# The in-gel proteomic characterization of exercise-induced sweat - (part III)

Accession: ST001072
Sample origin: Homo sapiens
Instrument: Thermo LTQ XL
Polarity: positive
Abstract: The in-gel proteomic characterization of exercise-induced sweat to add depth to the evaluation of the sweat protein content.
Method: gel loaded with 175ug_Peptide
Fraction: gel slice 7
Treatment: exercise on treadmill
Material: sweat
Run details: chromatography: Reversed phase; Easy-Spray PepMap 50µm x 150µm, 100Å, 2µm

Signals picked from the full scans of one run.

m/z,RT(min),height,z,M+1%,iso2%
658.393,40.68,1.0e4,-,-,-
1084.610,40.68,9.8e3,-,-,-
840.473,40.68,9.7e3,-,-,-
627.427,40.68,9.2e3,-,-,-
1059.582,40.68,9.1e3,-,-,-
474.202,40.68,9.1e3,-,-,-
627.252,40.68,8.8e3,-,-,-
358.216,40.68,8.5e3,-,-,-
909.494,40.68,8.3e3,-,-,-
824.406,40.68,8.3e3,-,-,-
563.293,40.68,8.2e3,-,-,-
707.425,40.68,7.9e3,2,88,-
881.427,40.68,7.6e3,-,-,-
569.283,40.68,7.6e3,-,-,-
597.278,40.68,7.1e3,-,-,-
419.277,40.68,6.7e3,-,-,-
682.367,40.68,6.6e3,-,-,-
741.389,40.68,5.8e3,-,-,-
395.156,40.68,5.6e3,-,-,-
361.059,40.68,4.2e3,-,-,-
430.193,40.83,8.7e3,-,-,-
357.177,40.99,3.5e3,-,-,-
393.985,41.15,5.2e3,-,-,-
964.474,41.15,3.4e3,-,-,-
760.424,41.31,1.2e4,-,-,-
433.183,41.31,5.1e3,-,-,-
383.229,41.31,3.8e3,-,-,-
1201.143,41.46,1.1e4,2,109,-
910.497,41.46,5.6e3,-,-,-
1173.133,41.46,5.1e3,-,-,-
420.984,41.46,3.4e3,-,-,-
1204.245,41.62,6.2e3,-,-,-
354.984,41.92,4.7e3,-,-,-
1108.605,41.92,4.6e3,-,-,-
1114.923,42.07,1.1e4,-,-,-
715.446,42.07,1.0e4,-,-,-
835.945,42.07,8.2e3,-,-,-
645.262,42.07,5.2e3,-,-,-
376.899,42.07,3.7e3,-,-,-
396.931,42.07,3.0e3,-,-,-
